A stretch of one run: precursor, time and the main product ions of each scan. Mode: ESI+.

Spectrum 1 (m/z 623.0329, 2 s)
289.943 (8), 291.939 (4), 329.956 (5), 331.953 (11), 333.949 (5), 351.958 (9), 352.942 (4), 353.961 (4), 373.969 (4), 393.970 (25), 413.976 (15), 415.974 (16), 455.986 (20), 457.986 (7), 475.991 (25), 477.990 (37), 478.991 (5), 540.008 (100), 541.009 (12), 558.018 (37), 559.024 (4), 623.031 (81)

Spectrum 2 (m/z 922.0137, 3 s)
301.134 (6), 566.986 (3), 789.966 (4), 790.012 (6), 791.952 (3), 922.017 (100)

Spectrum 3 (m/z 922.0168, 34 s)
210.043 (4), 401.087 (3), 485.110 (3), 565.930 (3), 569.747 (4), 644.020 (3), 677.942 (3), 677.993 (4), 713.923 (3), 922.013 (100)

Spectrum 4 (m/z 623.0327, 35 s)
125.989 (5), 204.975 (4), 247.933 (4), 269.937 (5), 287.948 (4), 289.943 (8), 329.956 (6), 331.951 (13), 349.969 (5), 351.961 (8), 353.950 (6), 373.964 (5), 393.968 (28), 395.967 (4), 413.979 (15), 415.970 (17), 416.955 (4), 455.986 (23), 457.986 (7), 475.993 (29), 477.988 (42), 478.985 (6), 540.005 (100), 541.005 (14), 558.015 (32), 559.022 (5), 623.031 (89)

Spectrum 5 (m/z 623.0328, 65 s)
204.973 (4), 269.935 (5), 287.946 (5), 289.939 (7), 290.925 (4), 291.938 (5), 311.950 (5), 329.962 (5), 331.955 (11), 351.958 (10), 352.941 (4), 353.954 (5), 373.965 (6), 393.971 (26), 413.978 (14), 415.971 (13), 455.986 (24), 457.983 (8), 475.992 (23), 477.989 (42), 540.007 (100), 541.011 (11), 558.018 (30), 623.033 (81)

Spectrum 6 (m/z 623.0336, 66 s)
269.936 (5), 287.950 (5), 289.944 (8), 329.959 (4), 331.955 (15), 333.951 (5), 351.960 (11), 353.953 (5), 373.963 (6), 393.969 (23), 395.963 (5), 413.978 (17), 415.971 (16), 455.988 (18), 457.984 (7), 475.994 (26), 477.992 (41), 478.988 (5), 540.007 (100), 541.010 (14), 558.016 (36), 559.018 (5), 623.032 (84)

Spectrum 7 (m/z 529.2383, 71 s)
119.051 (6), 129.102 (12), 130.044 (10), 136.075 (62), 143.073 (6), 147.112 (13), 148.022 (6), 149.015 (12), 149.082 (7), 166.053 (51), 167.053 (7), 168.045 (13), 171.081 (22), 171.127 (6), 189.084 (56), 190.089 (10), 207.022 (8), 218.043 (8), 218.154 (22), 235.073 (19), 243.120 (6), 249.156 (36), 250.147 (8), 250.174 (13), 251.094 (5), 253.083 (100), 254.097 (8), 277.156 (10), 278.146 (7), 313.167 (6), 356.044 (6), 365.190 (6)

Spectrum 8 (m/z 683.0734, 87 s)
149.012 (6), 377.820 (5), 477.976 (9), 539.966 (12), 621.878 (10), 621.931 (15), 622.025 (100), 623.029 (18)

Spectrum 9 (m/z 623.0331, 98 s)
269.937 (4), 287.944 (5), 289.941 (7), 290.924 (5), 291.937 (5), 331.952 (12), 333.949 (4), 351.961 (10), 353.957 (6), 373.961 (5), 393.970 (21), 413.977 (14), 415.973 (15), 416.958 (4), 455.988 (21), 457.980 (6), 475.992 (22), 477.988 (39), 478.987 (5), 540.007 (100), 541.004 (15), 558.018 (37), 559.018 (4), 623.032 (86)

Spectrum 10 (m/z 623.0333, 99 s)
204.973 (4), 248.978 (5), 287.946 (6), 289.943 (10), 290.924 (5), 291.936 (5), 309.952 (4), 329.956 (5), 331.951 (14), 333.948 (5), 351.960 (11), 353.954 (5), 393.970 (24), 395.966 (5), 413.970 (13), 415.975 (16), 455.987 (24), 457.981 (9), 475.994 (23), 477.987 (41), 478.988 (5), 540.006 (100), 541.010 (14), 558.015 (33), 559.018 (4), 623.032 (97)

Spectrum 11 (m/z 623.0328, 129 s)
269.935 (5), 287.944 (4), 289.944 (7), 290.931 (4), 331.951 (12), 351.960 (9), 353.953 (6), 373.967 (6), 393.969 (24), 413.975 (15), 415.973 (15), 455.985 (15), 457.980 (6), 475.993 (25), 477.989 (38), 478.979 (6), 540.005 (100), 541.007 (12), 558.017 (31), 559.019 (5), 623.033 (89)

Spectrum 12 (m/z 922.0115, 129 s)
789.998 (4), 922.007 (100)

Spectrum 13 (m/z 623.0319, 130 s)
287.949 (5), 289.943 (9), 331.955 (13), 351.962 (9), 353.952 (8), 373.967 (5), 393.965 (23), 395.966 (5), 413.976 (15), 415.971 (13), 455.988 (19), 457.984 (6), 475.996 (22), 477.989 (37), 478.988 (5), 540.007 (100), 541.008 (13), 558.017 (33), 559.014 (4), 623.032 (86)

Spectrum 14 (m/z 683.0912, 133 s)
206.078 (5), 333.962 (6), 539.989 (5), 622.028 (100), 622.997 (14), 623.045 (21), 624.005 (7)

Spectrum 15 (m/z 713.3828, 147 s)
119.090 (6), 148.020 (7), 157.131 (9), 170.100 (8), 185.135 (14), 186.127 (7), 203.105 (46), 208.085 (8), 209.094 (9), 212.096 (10), 230.081 (6), 268.151 (12), 285.116 (6), 293.015 (6), 300.153 (100), 301.159 (12), 353.159 (6), 374.154 (7), 436.228 (6), 454.211 (6)

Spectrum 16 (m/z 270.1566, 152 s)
146.055 (5), 185.083 (5), 190.996 (5), 195.086 (5), 212.070 (6), 216.159 (5), 217.941 (4), 228.114 (11), 240.108 (6), 268.152 (10), 270.159 (100)

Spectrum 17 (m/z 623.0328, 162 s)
125.990 (5), 204.976 (4), 269.938 (6), 287.949 (6), 289.943 (7), 290.925 (5), 291.937 (5), 329.957 (6), 331.955 (13), 333.949 (4), 351.963 (9), 353.957 (6), 373.965 (5), 393.971 (23), 395.961 (5), 413.977 (14), 415.972 (17), 455.987 (20), 457.981 (8), 475.994 (25), 477.990 (44), 478.978 (7), 540.007 (100), 541.011 (15), 558.017 (34), 559.022 (4), 623.031 (93)

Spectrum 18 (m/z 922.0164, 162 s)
226.021 (4), 301.069 (90), 302.076 (18), 303.065 (8), 922.015 (100)

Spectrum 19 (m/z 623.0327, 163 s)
269.937 (5), 287.944 (5), 289.944 (7), 290.931 (4), 331.951 (11), 333.952 (5), 349.963 (4), 351.962 (11), 352.948 (4), 353.954 (5), 373.956 (5), 393.970 (24), 395.966 (5), 413.978 (18), 415.972 (13), 455.987 (17), 457.987 (6), 475.994 (27), 477.991 (37), 478.987 (5), 540.007 (100), 541.007 (13), 558.017 (35), 559.028 (4), 623.032 (78)

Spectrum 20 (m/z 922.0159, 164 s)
174.037 (2), 204.091 (3), 301.069 (39), 302.066 (5), 553.333 (3), 565.984 (2), 597.224 (2), 600.032 (3), 613.072 (2), 644.003 (3), 679.831 (3), 790.020 (3), 918.597 (2), 922.020 (100)

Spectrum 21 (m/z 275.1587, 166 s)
103.058 (9), 113.075 (6), 115.081 (5), 116.070 (19), 120.080 (100), 121.085 (6), 130.097 (11), 133.068 (5), 136.077 (4), 140.084 (4), 154.058 (7), 158.091 (16), 175.113 (23), 176.132 (5), 185.096 (4), 200.142 (9), 204.046 (4), 206.982 (4), 219.151 (7), 227.100 (8), 228.138 (5), 252.102 (4), 268.145 (12), 269.125 (5)

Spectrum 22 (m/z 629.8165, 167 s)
106.047 (7), 155.081 (16), 163.075 (8), 185.162 (28), 186.165 (7), 199.112 (5), 202.083 (12), 212.104 (20), 213.102 (5), 213.129 (6), 213.159 (25), 220.087 (7), 230.118 (7), 259.104 (8), 271.130 (4), 299.091 (4), 299.137 (9), 313.118 (8), 317.143 (100), 318.104 (6), 318.142 (9), 342.191 (5), 344.197 (5), 370.130 (6), 370.179 (4), 370.226 (5), 371.145 (7), 372.189 (7), 388.146 (5), 418.194 (17), 455.223 (4), 483.180 (6), 483.224 (5), 600.317 (4)

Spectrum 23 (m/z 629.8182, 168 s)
101.110 (8), 115.050 (7), 127.084 (9), 155.082 (34), 163.062 (7), 171.099 (7), 185.156 (22), 186.166 (7), 189.082 (8), 212.107 (7), 212.142 (6), 213.092 (8), 213.110 (10), 213.160 (24), 214.154 (7), 220.100 (11), 229.115 (7), 259.104 (8), 285.156 (9), 299.132 (10), 313.080 (6), 317.142 (100), 318.147 (25), 326.174 (7), 368.188 (7), 370.120 (7), 372.199 (10), 400.182 (10), 418.174 (17), 419.208 (8), 443.197 (8), 444.139 (7), 455.243 (8), 483.217 (9), 582.239 (6), 600.295 (18)

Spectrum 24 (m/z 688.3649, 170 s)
130.050 (6), 147.079 (10), 167.118 (5), 185.089 (6), 195.109 (7), 217.078 (6), 233.131 (5), 233.162 (10), 234.093 (7), 259.127 (5), 261.159 (5), 282.141 (7), 283.119 (4), 300.154 (7), 301.145 (5), 331.102 (4), 331.154 (21), 337.210 (5), 411.147 (4), 411.216 (6), 428.113 (11), 428.214 (100), 429.163 (5), 429.217 (27), 430.211 (5), 602.021 (4), 622.017 (8)

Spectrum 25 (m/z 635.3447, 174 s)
127.091 (7), 145.054 (8), 159.111 (15), 169.079 (8), 169.094 (11), 173.093 (35), 180.100 (33), 181.103 (8), 185.164 (19), 187.107 (39), 191.091 (7), 213.157 (7), 219.074 (18), 220.067 (7), 221.063 (9), 223.132 (8), 237.090 (100), 238.092 (16), 244.101 (10), 258.183 (7), 261.087 (7), 261.125 (43), 268.121 (8), 268.165 (100), 269.162 (12), 286.175 (62), 350.171 (49), 351.168 (8), 360.196 (9), 371.269 (14), 399.255 (16), 415.202 (7), 449.224 (10), 546.304 (7), 571.282 (7), 635.345 (8)

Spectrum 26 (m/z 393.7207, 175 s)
115.090 (6), 129.100 (19), 130.089 (9), 147.114 (21), 167.082 (12), 184.106 (18), 185.095 (10), 195.080 (8), 199.104 (14), 199.179 (40), 200.182 (7), 201.089 (6), 209.085 (7), 212.102 (52), 213.082 (7), 213.109 (6), 227.073 (12), 227.105 (25), 227.159 (7), 228.107 (9), 230.111 (12), 240.138 (10), 244.132 (12), 261.098 (5), 261.155 (39), 262.155 (6), 272.120 (10), 282.106 (7), 298.140 (9), 316.144 (16), 323.155 (5), 340.199 (11), 341.176 (13), 342.182 (8), 358.209 (100), 359.203 (22)

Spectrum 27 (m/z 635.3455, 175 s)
169.097 (19), 169.132 (9), 173.093 (38), 174.093 (9), 180.099 (40), 185.163 (19), 187.106 (36), 188.103 (7), 191.067 (7), 191.087 (15), 213.159 (13), 215.134 (7), 219.081 (16), 220.066 (9), 237.088 (96), 240.165 (8), 241.154 (8), 244.094 (7), 261.125 (26), 268.164 (100), 269.168 (20), 286.134 (15), 286.170 (43), 287.171 (15), 300.193 (12), 350.115 (7), 350.176 (45), 351.179 (12), 360.172 (8), 360.193 (10), 361.205 (6), 371.262 (11), 399.235 (11), 472.261 (8), 473.260 (6), 571.342 (6)

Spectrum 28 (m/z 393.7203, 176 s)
110.070 (7), 115.083 (8), 129.100 (48), 147.117 (7), 167.081 (6), 180.102 (9), 184.108 (29), 185.098 (18), 185.162 (13), 195.071 (6), 196.054 (6), 199.103 (21), 199.180 (38), 201.088 (14), 209.094 (11), 212.104 (45), 213.085 (19), 213.163 (7), 215.138 (13), 219.097 (10), 226.115 (15), 227.102 (26), 227.179 (8), 230.113 (11), 240.139 (15), 243.148 (7), 244.127 (19), 261.153 (49), 271.134 (5), 316.147 (41), 317.159 (11), 323.172 (7), 324.161 (7), 341.183 (20), 358.207 (100), 359.199 (15)

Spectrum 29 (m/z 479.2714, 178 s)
101.074 (10), 114.054 (9), 116.068 (100), 129.104 (12), 136.052 (10), 136.074 (36), 159.069 (14), 159.111 (80), 160.110 (10), 171.149 (41), 185.162 (12), 187.104 (21), 199.108 (10), 199.148 (24), 199.174 (8), 200.148 (14), 212.114 (11), 217.087 (15), 217.121 (42), 222.127 (10), 227.107 (8), 228.134 (14), 239.152 (11), 240.103 (8), 240.130 (15), 244.133 (9), 279.122 (11), 280.134 (12), 299.167 (9), 315.157 (12), 336.157 (9), 344.183 (9), 355.180 (10), 356.220 (9), 383.241 (9), 427.285 (13)

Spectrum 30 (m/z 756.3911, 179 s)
169.099 (6), 195.113 (12), 247.144 (9), 316.152 (15), 363.208 (7), 413.200 (52), 414.212 (9), 510.257 (100), 511.173 (5), 511.264 (23), 512.265 (5), 622.034 (5)

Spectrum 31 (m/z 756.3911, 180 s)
140.064 (6), 169.097 (5), 195.115 (18), 219.117 (6), 219.149 (9), 247.139 (13), 283.105 (6), 298.134 (6), 316.148 (20), 344.184 (8), 384.158 (5), 413.121 (8), 413.203 (67), 414.203 (12), 441.223 (5), 487.386 (5), 510.136 (7), 510.254 (100), 511.138 (4), 511.240 (26), 512.210 (5), 512.258 (5), 622.003 (6), 657.351 (4)

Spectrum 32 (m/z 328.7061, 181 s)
115.085 (5), 116.069 (12), 120.082 (7), 125.095 (5), 129.099 (5), 130.098 (10), 141.101 (22), 142.122 (17), 152.103 (17), 153.073 (5), 158.094 (26), 169.093 (30), 169.130 (8), 173.128 (37), 174.128 (5), 175.117 (100), 176.120 (7), 183.109 (9), 186.123 (14), 187.108 (8), 187.141 (32), 197.130 (40), 215.134 (16), 229.126 (43), 230.128 (8), 233.036 (10), 246.155 (16), 251.034 (6), 255.134 (8), 283.181 (8), 301.190 (7), 325.201 (11), 326.179 (61), 327.021 (7), 327.076 (32), 327.189 (15)

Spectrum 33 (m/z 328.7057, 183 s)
112.082 (8), 114.063 (7), 116.068 (11), 120.076 (7), 129.104 (5), 130.093 (5), 133.099 (6), 141.102 (28), 142.121 (21), 143.120 (6), 152.106 (11), 153.067 (6), 158.094 (20), 169.097 (35), 169.131 (6), 170.101 (5), 173.128 (31), 174.127 (4), 175.117 (100), 176.120 (9), 183.113 (5), 186.129 (9), 187.108 (7), 187.146 (37), 197.127 (41), 201.119 (9), 215.132 (13), 229.126 (35), 233.031 (5), 246.153 (17), 256.139 (5), 283.155 (6), 325.200 (7), 326.181 (67), 327.077 (19), 327.179 (8)

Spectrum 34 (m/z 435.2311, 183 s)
110.071 (9), 115.090 (11), 116.069 (16), 129.102 (47), 133.061 (46), 133.081 (9), 143.111 (10), 157.060 (9), 169.100 (24), 171.108 (19), 173.126 (100), 174.114 (11), 174.132 (11), 175.123 (9), 181.096 (23), 183.147 (12), 186.121 (24), 187.147 (14), 199.105 (17), 201.122 (22), 226.117 (32), 228.131 (18), 240.150 (10), 241.139 (12), 244.130 (14), 245.090 (9), 252.134 (17), 253.141 (14), 299.175 (11), 314.143 (9), 329.185 (10), 343.194 (9), 360.163 (11), 403.232 (11), 404.215 (10), 428.253 (10)

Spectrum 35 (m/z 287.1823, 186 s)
96.065 (10), 111.083 (7), 129.067 (13), 129.101 (100), 130.083 (9), 130.105 (7), 134.038 (7), 136.070 (11), 169.135 (6), 173.093 (9), 173.132 (13), 175.101 (6), 175.124 (12), 183.152 (15), 185.105 (13), 185.164 (14), 194.087 (7), 197.162 (13), 200.170 (13), 210.159 (23), 213.171 (9), 221.110 (7), 226.131 (8), 228.167 (20), 231.112 (7), 247.113 (13), 253.169 (7), 254.104 (7), 255.152 (11), 256.120 (7), 256.161 (15), 258.155 (7), 258.180 (6), 272.169 (8), 279.206 (12), 280.208 (8)

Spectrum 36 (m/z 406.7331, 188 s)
120.078 (18), 129.100 (14), 133.060 (89), 136.081 (13), 148.061 (11), 155.121 (17), 157.136 (20), 169.131 (16), 185.089 (16), 185.108 (17), 186.125 (14), 188.062 (14), 199.170 (15), 211.147 (23), 213.118 (12), 225.171 (17), 227.088 (11), 239.139 (16), 253.167 (100), 254.157 (21), 255.108 (31), 270.191 (53), 275.140 (12), 282.143 (14), 283.102 (17), 319.127 (11), 339.225 (14), 341.263 (13), 347.122 (38), 348.122 (16), 354.171 (14), 365.113 (12), 369.260 (24), 370.237 (12), 371.197 (16), 386.288 (11)

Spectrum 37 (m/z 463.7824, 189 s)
116.071 (63), 129.064 (13), 129.101 (38), 136.077 (13), 147.078 (11), 148.002 (18), 167.121 (13), 171.076 (12), 185.133 (29), 185.163 (100), 195.073 (13), 197.166 (10), 213.157 (32), 215.135 (13), 217.090 (12), 217.114 (22), 224.180 (13), 228.130 (15), 239.082 (15), 239.110 (18), 239.146 (10), 240.097 (27), 240.127 (17), 240.158 (10), 244.129 (20), 257.117 (31), 270.188 (12), 305.082 (12), 313.104 (14), 341.111 (31), 341.218 (12), 343.210 (11), 353.214 (13), 367.216 (15), 368.202 (17), 370.217 (13)

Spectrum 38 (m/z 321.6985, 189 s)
115.083 (5), 118.084 (8), 157.097 (11), 169.093 (4), 183.123 (12), 185.099 (13), 211.117 (5), 211.142 (9), 228.138 (6), 228.166 (8), 253.165 (100), 254.169 (17), 256.141 (15), 270.191 (55), 271.187 (6), 297.201 (7), 307.181 (5), 313.233 (39), 314.238 (6)

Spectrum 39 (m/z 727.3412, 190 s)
115.088 (7), 116.068 (7), 130.051 (4), 169.135 (4), 185.099 (5), 186.084 (6), 187.081 (12), 200.134 (5), 203.107 (11), 204.087 (11), 211.142 (5), 213.153 (6), 215.077 (5), 215.130 (4), 226.116 (24), 227.113 (7), 253.083 (6), 276.154 (5), 284.115 (19), 301.076 (7), 301.148 (100), 302.151 (17), 303.143 (6), 327.124 (4), 360.176 (5), 385.148 (5), 422.230 (5), 440.242 (6), 504.267 (5), 613.310 (7), 614.311 (5), 621.993 (6), 624.045 (5), 643.999 (5), 680.157 (5), 685.313 (5)

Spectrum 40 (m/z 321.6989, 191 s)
115.086 (5), 118.085 (6), 141.102 (5), 157.098 (12), 169.094 (5), 183.123 (9), 185.100 (11), 211.122 (8), 211.143 (7), 228.142 (5), 253.165 (100), 254.168 (14), 256.139 (11), 270.191 (52), 271.197 (10), 297.201 (6), 313.234 (34), 314.234 (8)

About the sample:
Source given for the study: animalia
Mass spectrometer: maXis
Preparation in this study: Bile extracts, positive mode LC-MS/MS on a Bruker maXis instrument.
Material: bile
Method: positive mode LC-MS/MS, maXis
Dataset: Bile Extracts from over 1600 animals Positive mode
